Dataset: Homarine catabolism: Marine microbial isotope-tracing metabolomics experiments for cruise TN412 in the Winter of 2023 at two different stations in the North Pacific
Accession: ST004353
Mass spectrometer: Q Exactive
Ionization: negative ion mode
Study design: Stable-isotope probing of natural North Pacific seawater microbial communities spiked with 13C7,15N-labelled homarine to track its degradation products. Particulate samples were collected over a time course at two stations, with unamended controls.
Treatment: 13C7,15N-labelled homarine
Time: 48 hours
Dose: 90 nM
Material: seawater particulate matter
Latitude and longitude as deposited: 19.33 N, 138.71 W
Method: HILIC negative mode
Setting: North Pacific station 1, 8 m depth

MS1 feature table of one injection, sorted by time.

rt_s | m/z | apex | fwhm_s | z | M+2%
324 | 103.998 | 3.4e4 | 20 | - | -
325 | 172.957 | 5.3e4 | 40 | - | -
325 | 215.010 | 4.1e4 | 7 | - | -
326 | 111.055 | 5.2e4 | 14 | - | -
327 | 135.944 | 1.8e5 | 297 | - | -
327 | 61.017 | 1.4e5 | 5 | - | -
327 | 114.935 | 9.0e4 | 16 | - | -
327 | 211.278 | 3.9e4 | 34 | - | -
327 | 80.916 | 2.9e4 | 7 | - | -
327 | 123.862 | 2.8e4 | 15 | - | -
327 | 94.029 | 2.4e4 | 7 | - | -
328 | 107.035 | 2.2e5 | 4 | - | -
328 | 132.056 | 1.4e5 | 5 | - | -
328 | 61.006 | 5.9e4 | 13 | - | -
328 | 121.051 | 5.7e4 | 5 | - | -
328 | 148.051 | 4.6e4 | 6 | - | -
328 | 138.941 | 4.3e4 | 27 | - | -
328 | 171.067 | 3.9e4 | 5 | - | -
328 | 122.035 | 3.6e4 | 6 | - | -
328 | 474.287 | 2.0e4 | 8 | - | -
329 | 91.029 | 1.6e5 | 9 | - | -
329 | 130.040 | 5.3e4 | 5 | - | -
330 | 95.975 | 4.1e4 | 21 | - | -
332 | 95.985 | 3.7e4 | 37 | - | -
333 | 82.040 | 1.6e5 | 10 | - | -
334 | 71.013 | 4.6e4 | 24 | - | -
334 | 226.936 | 2.7e4 | 4 | - | -
335 | 311.169 | 3.3e4 | 17 | - | -
335 | 227.202 | 3.3e4 | 4 | - | -
335 | 206.163 | 3.6e4 | 10 | - | -
337 | 250.037 | 2.5e4 | 6 | - | -
337 | 114.935 | 8.6e4 | 11 | - | -
337 | 101.023 | 3.6e4 | 13 | - | -
337 | 157.012 | 3.1e4 | 12 | - | -
337 | 87.008 | 3.0e4 | 7 | - | -
337 | 222.970 | 2.9e4 | 6 | - | -
338 | 61.027 | 5.8e4 | 15 | - | -
340 | 91.029 | 3.0e5 | 9 | - | -
340 | 65.013 | 2.7e5 | 9 | - | -
340 | 132.056 | 2.4e5 | 20 | - | -
340 | 81.045 | 1.4e5 | 10 | - | -
340 | 121.051 | 1.3e5 | 25 | - | -
340 | 110.035 | 1.2e5 | 6 | - | -
340 | 163.062 | 1.0e5 | 5 | - | -
340 | 171.067 | 1.0e5 | 20 | - | -
340 | 136.051 | 9.2e4 | 10 | - | -
340 | 159.067 | 8.1e4 | 10 | - | -
340 | 95.024 | 7.9e4 | 7 | - | -
340 | 118.040 | 7.8e4 | 21 | - | -
340 | 357.062 | 5.2e4 | 18 | - | -
340 | 144.056 | 4.8e4 | 5 | - | -
340 | 100.039 | 4.5e4 | 6 | - | -
340 | 99.019 | 3.9e4 | 11 | - | -
340 | 113.060 | 2.2e4 | 8 | - | -
341 | 178.027 | 3.4e4 | 11 | - | -
341 | 114.019 | 2.9e4 | 7 | - | -
343 | 221.155 | 3.9e4 | 19 | - | -
345 | 166.957 | 4.2e4 | 9 | - | -
345 | 215.010 | 4.0e4 | 9 | - | -
345 | 61.010 | 4.0e4 | 10 | - | -
345 | 78.918 | 2.6e4 | 7 | - | -
345 | 123.867 | 2.6e4 | 21 | - | -
346 | 93.017 | 3.2e4 | 8 | - | -
347 | 171.138 | 4.9e4 | 101 | - | -
347 | 188.905 | 3.6e4 | 5 | - | -
347 | 103.998 | 3.1e4 | 10 | - | -
348 | 212.876 | 3.8e4 | 16 | - | -
348 | 211.278 | 3.7e4 | 25 | - | -
348 | 206.163 | 2.6e4 | 8 | - | -
349 | 61.017 | 5.9e4 | 15 | - | -
349 | 239.107 | 3.1e4 | 12 | - | -
349 | 149.046 | 3.9e4 | 8 | - | -
349 | 139.975 | 3.1e4 | 9 | - | -
350 | 207.066 | 1.2e5 | 16 | - | -
350 | 114.019 | 3.7e4 | 7 | - | -
350 | 125.035 | 3.3e4 | 8 | - | -
350 | 163.076 | 2.6e4 | 11 | - | -
351 | 157.011 | 3.0e4 | 5 | - | -
352 | 138.067 | 9.3e4 | 10 | - | -
352 | 130.040 | 8.5e4 | 19 | - | -
352 | 124.051 | 7.7e4 | 11 | - | -
352 | 97.040 | 4.3e4 | 11 | - | -
352 | 311.169 | 3.6e4 | 5 | - | -
353 | 178.027 | 3.5e4 | 7 | - | -
354 | 105.045 | 1.6e5 | 9 | - | -
354 | 120.056 | 1.6e5 | 20 | - | -
354 | 86.024 | 1.2e5 | 24 | - | -
354 | 133.051 | 1.2e5 | 12 | - | -
354 | 65.997 | 1.1e5 | 11 | - | -
354 | 148.051 | 1.0e5 | 8 | - | -
354 | 111.055 | 1.0e5 | 12 | - | -
354 | 134.035 | 9.4e4 | 7 | - | -
354 | 147.067 | 9.1e4 | 8 | - | -
354 | 150.067 | 7.8e4 | 24 | - | -
354 | 131.035 | 7.5e4 | 11 | - | -
354 | 122.035 | 6.8e4 | 11 | - | -
354 | 157.051 | 6.3e4 | 15 | - | -
354 | 108.056 | 5.8e4 | 13 | - | -
354 | 107.024 | 5.7e4 | 20 | - | -
354 | 173.082 | 5.5e4 | 10 | - | -
354 | 96.056 | 5.1e4 | 21 | - | -
354 | 175.062 | 4.9e4 | 7 | - | -
354 | 100.039 | 3.3e4 | 12 | - | -
354 | 189.078 | 3.1e4 | 6 | - | -
355 | 92.024 | 2.0e5 | 11 | - | -
355 | 82.029 | 1.5e5 | 9 | - | -
355 | 61.027 | 6.8e4 | 15 | - | -
356 | 68.013 | 1.5e5 | 14 | - | -
356 | 145.051 | 1.3e5 | 11 | - | -
356 | 144.056 | 4.7e4 | 10 | - | -
356 | 162.067 | 4.2e4 | 20 | - | -
357 | 151.039 | 5.9e4 | 20 | - | -
357 | 88.039 | 3.1e4 | 6 | - | -
358 | 95.985 | 3.6e4 | 12 | - | -
359 | 61.978 | 8.2e4 | 16 | - | -
360 | 284.268 | 9.9e4 | 225 | - | -
360 | 107.049 | 4.2e4 | 7 | - | -
361 | 61.036 | 9.4e4 | 24 | - | -
361 | 61.027 | 7.5e4 | 19 | - | -
361 | 135.970 | 5.3e4 | 7 | - | -
362 | 141.001 | 9.3e4 | 70 | - | -
362 | 243.899 | 4.7e4 | 8 | - | -
363 | 140.968 | 4.4e4 | 12 | - | -
363 | 152.038 | 4.2e4 | 13 | - | -
363 | 87.008 | 3.7e4 | 31 | - | -
363 | 61.115 | 1.9e5 | 6 | - | -
363 | 62.984 | 1.9e5 | 15 | - | -
363 | 231.944 | 6.1e4 | 12 | - | -
363 | 162.939 | 5.4e4 | 17 | - | -
363 | 96.984 | 3.2e4 | 12 | - | -
364 | 273.077 | 1.0e5 | 18 | - | -
364 | 199.170 | 4.6e4 | 33 | - | -
364 | 129.018 | 4.4e4 | 42 | - | -
365 | 143.107 | 1.2e5 | 138 | - | -
365 | 114.935 | 9.7e4 | 32 | - | -
365 | 226.936 | 3.5e4 | 19 | - | -
365 | 61.961 | 3.4e4 | 5 | - | -
366 | 120.056 | 1.8e5 | 5 | - | -
366 | 161.913 | 1.1e5 | 11 | - | -
366 | 61.978 | 8.5e4 | 7 | - | -
366 | 131.035 | 6.2e4 | 16 | - | -
366 | 473.283 | 4.0e4 | 11 | - | -
366 | 184.007 | 3.0e4 | 6 | - | -
366 | 101.980 | 2.8e4 | 5 | - | -
367 | 61.998 | 9.0e4 | 6 | - | -
367 | 137.940 | 8.0e4 | 39 | - | -
369 | 251.032 | 3.6e4 | 13 | - | -
370 | 212.133 | 4.6e4 | 95 | - | -
370 | 126.904 | 3.1e4 | 24 | - | -
371 | 116.934 | 4.9e4 | 73 | - | -
372 | 145.051 | 8.9e4 | 10 | - | -
372 | 138.019 | 8.7e4 | 71 | - | -
372 | 136.051 | 8.6e4 | 14 | - | -
372 | 133.051 | 8.6e4 | 10 | - | -
372 | 110.035 | 8.0e4 | 7 | - | -
372 | 163.062 | 5.1e4 | 16 | - | -
372 | 283.630 | 4.3e4 | 27 | - | -
374 | 61.002 | 2.0e5 | 6 | - | -
374 | 91.039 | 1.0e5 | 17 | - | -
374 | 61.017 | 9.2e4 | 14 | - | -
374 | 157.051 | 7.2e4 | 13 | - | -
374 | 147.067 | 4.0e4 | 9 | - | -
374 | 177.078 | 2.7e4 | 7 | - | -
375 | 239.113 | 2.8e4 | 40 | - | -
376 | 129.055 | 3.8e4 | 18 | - | -
376 | 74.990 | 2.9e4 | 9 | - | -
377 | 157.012 | 3.5e4 | 8 | - | -
378 | 95.985 | 3.4e4 | 23 | - | -
379 | 85.028 | 1.5e5 | 181 | - | -
379 | 151.039 | 4.2e4 | 44 | - | -
379 | 222.970 | 2.8e4 | 16 | - | -
379 | 172.957 | 2.7e4 | 9 | - | -
380 | 114.935 | 8.5e4 | 5 | - | -
380 | 61.027 | 6.1e4 | 9 | - | -
380 | 138.067 | 4.5e4 | 9 | - | -
380 | 103.998 | 4.4e4 | 18 | - | -
380 | 107.049 | 3.5e4 | 14 | - | -
381 | 172.007 | 8.7e4 | 16 | - | -
382 | 100.039 | 2.2e4 | 11 | - | -
383 | 143.057 | 1.2e5 | 18 | - | -
383 | 99.067 | 7.3e4 | 23 | - | -
383 | 143.063 | 3.0e4 | 15 | - | -
383 | 136.040 | 2.9e4 | 8 | - | -
383 | 98.063 | 2.7e4 | 4 | - | -
384 | 139.975 | 4.5e4 | 21 | - | -
384 | 221.155 | 4.1e4 | 33 | - | -
384 | 93.017 | 2.8e4 | 6 | - | -
385 | 144.060 | 2.9e5 | 21 | - | -
386 | 114.935 | 7.5e4 | 14 | - | -
386 | 65.997 | 5.7e4 | 13 | - | -
386 | 311.169 | 4.1e4 | 32 | - | -
387 | 61.004 | 5.3e4 | 17 | - | -
387 | 199.170 | 4.8e4 | 36 | - | -
387 | 142.053 | 3.4e4 | 15 | - | -
387 | 129.019 | 2.8e4 | 10 | - | -
388 | 214.081 | 1.6e5 | 65 | - | -
388 | 61.027 | 7.3e4 | 9 | - | -
388 | 238.128 | 6.7e4 | 26 | - | -
388 | 212.018 | 4.0e4 | 30 | - | -
388 | 61.037 | 3.6e4 | 11 | - | -
389 | 82.040 | 2.9e5 | 5 | - | -
389 | 145.051 | 1.5e5 | 5 | - | -
389 | 82.029 | 1.5e5 | 6 | - | -
389 | 105.045 | 1.4e5 | 3 | - | -
389 | 81.045 | 1.4e5 | 4 | - | -
389 | 120.056 | 1.4e5 | 5 | - | -
389 | 134.035 | 7.5e4 | 36 | - | -
389 | 171.067 | 6.1e4 | 7 | - | -
389 | 157.051 | 3.7e4 | 7 | - | -
389 | 283.629 | 3.6e4 | 10 | - | -
389 | 224.046 | 3.3e4 | 18 | - | -
390 | 226.936 | 3.0e4 | 27 | - | -
391 | 473.283 | 4.9e4 | 54 | - | -
394 | 117.928 | 2.8e4 | 13 | - | -
395 | 83.024 | 3.1e5 | 3 | - | -
395 | 109.040 | 1.8e5 | 4 | - | -
395 | 91.029 | 1.5e5 | 4 | - | -
395 | 111.019 | 9.0e4 | 18 | - | -
395 | 92.024 | 8.8e4 | 3 | - | -
395 | 122.071 | 2.6e4 | 8 | - | -
396 | 82.040 | 8.8e4 | 6 | - | -
397 | 165.040 | 2.5e4 | 5 | - | -
398 | 61.998 | 1.0e5 | 72 | - | -
398 | 148.112 | 4.4e4 | 31 | - | -
398 | 61.010 | 3.4e4 | 7 | - | -
398 | 143.070 | 2.7e4 | 16 | - | -
399 | 123.881 | 2.4e4 | 12 | - | -
400 | 101.060 | 1.4e5 | 140 | - | -
400 | 560.876 | 3.2e4 | 12 | - | -
400 | 80.916 | 3.2e4 | 7 | - | -
400 | 101.980 | 2.9e4 | 5 | - | -
400 | 137.035 | 2.8e4 | 7 | - | -
400 | 123.834 | 2.4e4 | 14 | - | -
400 | 61.017 | 1.7e5 | 16 | - | -
400 | 74.990 | 3.7e4 | 9 | - | -
400 | 107.049 | 3.6e4 | 24 | - | -
400 | 87.008 | 2.8e4 | 24 | - | -
401 | 61.017 | 7.6e4 | 7 | - | -
402 | 244.906 | 3.9e4 | 14 | - | -
402 | 138.941 | 3.6e4 | 15 | - | -
402 | 78.918 | 2.9e4 | 11 | - | -
404 | 139.975 | 3.5e4 | 8 | - | -
404 | 287.993 | 2.5e4 | 9 | - | -
407 | 93.034 | 2.8e5 | 144 | - | -
408 | 211.278 | 3.8e4 | 52 | - | -
408 | 88.987 | 2.3e4 | 10 | - | -
409 | 61.027 | 7.4e4 | 13 | - | -
409 | 207.066 | 7.2e4 | 24 | - | -
409 | 361.151 | 4.1e4 | 20 | - | -
409 | 377.143 | 3.8e4 | 6 | - | -
410 | 283.630 | 3.6e4 | 12 | - | -
410 | 132.056 | 3.4e4 | 11 | - | -
411 | 227.202 | 2.6e4 | 8 | - | -
412 | 214.082 | 1.1e5 | 6 | - | -
412 | 123.901 | 3.4e4 | 8 | - | -
412 | 93.017 | 3.4e4 | 8 | - | -
412 | 164.071 | 9.3e4 | 15 | - | -
412 | 80.916 | 3.8e4 | 15 | - | -
413 | 93.033 | 2.7e5 | 160 | - | -
413 | 61.004 | 6.7e4 | 23 | - | -
414 | 212.132 | 4.8e4 | 121 | - | -
414 | 61.027 | 4.2e4 | 6 | - | -
415 | 214.080 | 1.4e5 | 16 | - | -
415 | 133.032 | 2.7e4 | 15 | - | -
415 | 112.985 | 2.3e4 | 8 | - | -
416 | 171.138 | 4.2e4 | 32 | - | -
416 | 250.037 | 3.7e4 | 12 | - | -
416 | 157.012 | 3.2e4 | 9 | - | -
416 | 95.985 | 2.9e4 | 21 | - | -
416 | 212.236 | 2.6e4 | 8 | - | -
416 | 219.088 | 2.3e4 | 10 | - | -
417 | 83.024 | 1.5e5 | 6 | - | -
417 | 91.029 | 1.3e5 | 5 | - | -
417 | 109.040 | 1.1e5 | 6 | - | -
417 | 172.121 | 4.5e4 | 15 | - | -
417 | 222.970 | 3.1e4 | 5 | - | -
418 | 138.941 | 2.7e4 | 7 | - | -
419 | 61.017 | 2.1e5 | 11 | - | -
419 | 204.913 | 7.4e4 | 90 | - | -
420 | 61.027 | 6.3e4 | 15 | - | -
420 | 211.912 | 3.0e4 | 6 | - | -
420 | 123.886 | 2.6e4 | 14 | - | -
422 | 167.057 | 1.8e5 | 186 | - | -
422 | 74.992 | 8.7e4 | 12 | - | -
422 | 188.939 | 7.3e4 | 27 | - | -
422 | 114.935 | 6.6e4 | 13 | - | -
422 | 61.010 | 3.7e4 | 6 | - | -
423 | 107.049 | 3.7e4 | 15 | - | -
423 | 101.023 | 3.3e4 | 11 | - | -
424 | 226.934 | 2.8e4 | 27 | - | -
424 | 166.957 | 3.5e4 | 18 | - | -
424 | 93.017 | 2.4e4 | 11 | - | -
425 | 377.142 | 3.8e4 | 13 | - | -
426 | 61.001 | 2.9e5 | 14 | - | -
426 | 228.932 | 4.9e4 | 26 | - | -
426 | 88.987 | 2.6e4 | 8 | - | -
426 | 99.044 | 2.0e4 | 8 | - | -
427 | 337.907 | 1.8e5 | 106 | - | -
428 | 239.113 | 2.7e4 | 28 | - | -
429 | 129.055 | 3.7e4 | 37 | - | -
429 | 157.012 | 3.0e4 | 13 | - | -
430 | 327.986 | 3.1e4 | 6 | - | -
431 | 91.029 | 9.7e4 | 10 | - | -
431 | 114.935 | 6.6e4 | 30 | - | -
431 | 96.008 | 2.3e4 | 13 | - | -
432 | 306.069 | 3.3e4 | 13 | - | -
432 | 78.918 | 2.7e4 | 9 | - | -
433 | 79.956 | 9.1e4 | 22 | - | -
433 | 122.071 | 2.1e4 | 6 | - | -
434 | 91.029 | 2.2e5 | 4 | - | -
434 | 82.040 | 2.2e5 | 5 | - | -
434 | 132.056 | 1.7e5 | 6 | - | -
434 | 65.013 | 1.6e5 | 3 | - | -
434 | 92.024 | 1.4e5 | 4 | - | -
434 | 136.051 | 1.1e5 | 4 | - | -
434 | 123.055 | 1.0e5 | 5 | - | -
434 | 105.045 | 1.0e5 | 5 | - | -
434 | 82.029 | 9.2e4 | 5 | - | -
434 | 145.051 | 9.2e4 | 6 | - | -
434 | 121.051 | 8.2e4 | 4 | - | -
434 | 81.045 | 8.0e4 | 6 | - | -
434 | 150.067 | 6.6e4 | 5 | - | -
434 | 86.024 | 6.1e4 | 13 | - | -
434 | 194.906 | 3.1e4 | 30 | - | -
435 | 120.056 | 8.9e4 | 5 | - | -
435 | 171.067 | 6.9e4 | 7 | - | -
435 | 118.040 | 6.8e4 | 5 | - | -
435 | 157.051 | 6.6e4 | 5 | - | -
435 | 135.030 | 6.2e4 | 16 | - | -
435 | 139.975 | 3.2e4 | 15 | - | -
436 | 283.630 | 3.9e4 | 11 | - | -
437 | 94.992 | 3.6e4 | 35 | - | -
437 | 96.984 | 2.7e4 | 6 | - | -
437 | 138.941 | 3.5e4 | 15 | - | -
437 | 62.012 | 3.4e4 | 7 | - | -
437 | 212.876 | 3.1e4 | 8 | - | -
437 | 377.143 | 2.9e4 | 7 | - | -
438 | 133.032 | 2.6e4 | 6 | - | -
439 | 61.028 | 4.3e4 | 9 | - | -
439 | 80.916 | 3.7e4 | 41 | - | -
440 | 65.013 | 1.9e5 | 3 | - | -
440 | 68.013 | 1.1e5 | 5 | - | -
440 | 61.027 | 6.6e4 | 18 | - | -
441 | 107.049 | 2.8e4 | 15 | - | -
442 | 61.017 | 6.8e4 | 7 | - | -
443 | 168.050 | 1.4e5 | 49 | - | -
443 | 339.905 | 8.9e4 | 17 | - | -
444 | 74.993 | 2.9e5 | 4 | - | -
444 | 90.970 | 2.8e5 | 4 | - | -
444 | 100.985 | 2.0e5 | 9 | - | -
444 | 163.061 | 1.6e5 | 5 | - | -
444 | 122.967 | 1.2e5 | 40 | - | -
444 | 96.959 | 1.2e5 | 26 | - | -
444 | 135.970 | 1.0e5 | 6 | - | -
444 | 80.011 | 7.3e4 | 13 | - | -
444 | 239.114 | 7.1e4 | 5 | - | -
444 | 293.177 | 7.1e4 | 15 | - | -
444 | 61.004 | 6.5e4 | 16 | - | -
444 | 140.965 | 5.7e4 | 18 | - | -
444 | 239.107 | 5.0e4 | 7 | - | -
444 | 87.008 | 4.2e4 | 46 | - | -
444 | 144.975 | 4.1e4 | 18 | - | -
444 | 184.007 | 3.9e4 | 71 | - | -
444 | 226.932 | 3.2e4 | 23 | - | -
446 | 61.011 | 4.9e4 | 11 | - | -
446 | 88.987 | 3.3e4 | 12 | - | -
447 | 93.017 | 3.4e4 | 14 | - | -
448 | 86.024 | 3.3e4 | 9 | - | -
448 | 214.081 | 1.3e5 | 31 | - | -
448 | 157.012 | 3.4e4 | 11 | - | -
450 | 206.047 | 1.1e5 | 131 | - | -
450 | 94.037 | 2.8e4 | 8 | - | -
451 | 61.036 | 8.6e4 | 25 | - | -
452 | 61.001 | 2.6e5 | 6 | - | -
453 | 90.027 | 1.6e5 | 28 | - | -
453 | 206.163 | 3.0e4 | 14 | - | -
454 | 327.986 | 3.8e4 | 18 | - | -
454 | 123.849 | 2.0e4 | 13 | - | -
455 | 283.630 | 3.7e4 | 18 | - | -
457 | 140.986 | 9.6e4 | 17 | - | -
457 | 222.970 | 2.8e4 | 7 | - | -
457 | 239.107 | 2.2e4 | 7 | - | -
459 | 109.040 | 3.7e4 | 9 | - | -
460 | 106.040 | 1.4e5 | 4 | - | -
460 | 114.935 | 5.7e4 | 10 | - | -
460 | 91.029 | 3.4e4 | 10 | - | -
460 | 123.894 | 2.9e4 | 23 | - | -
460 | 133.032 | 2.7e4 | 11 | - | -
460 | 61.004 | 5.6e4 | 27 | - | -
461 | 199.170 | 4.0e4 | 11 | - | -
461 | 117.928 | 2.8e4 | 6 | - | -
463 | 93.017 | 3.0e4 | 20 | - | -
463 | 129.055 | 3.0e4 | 9 | - | -
464 | 130.086 | 1.4e5 | 16 | - | -
464 | 61.027 | 5.1e4 | 5 | - | -
464 | 128.034 | 4.1e4 | 28 | - | -
464 | 101.023 | 4.0e4 | 34 | - | -
464 | 115.003 | 2.5e4 | 12 | - | -
466 | 214.081 | 1.7e5 | 6 | - | -
466 | 272.019 | 6.6e4 | 76 | - | -
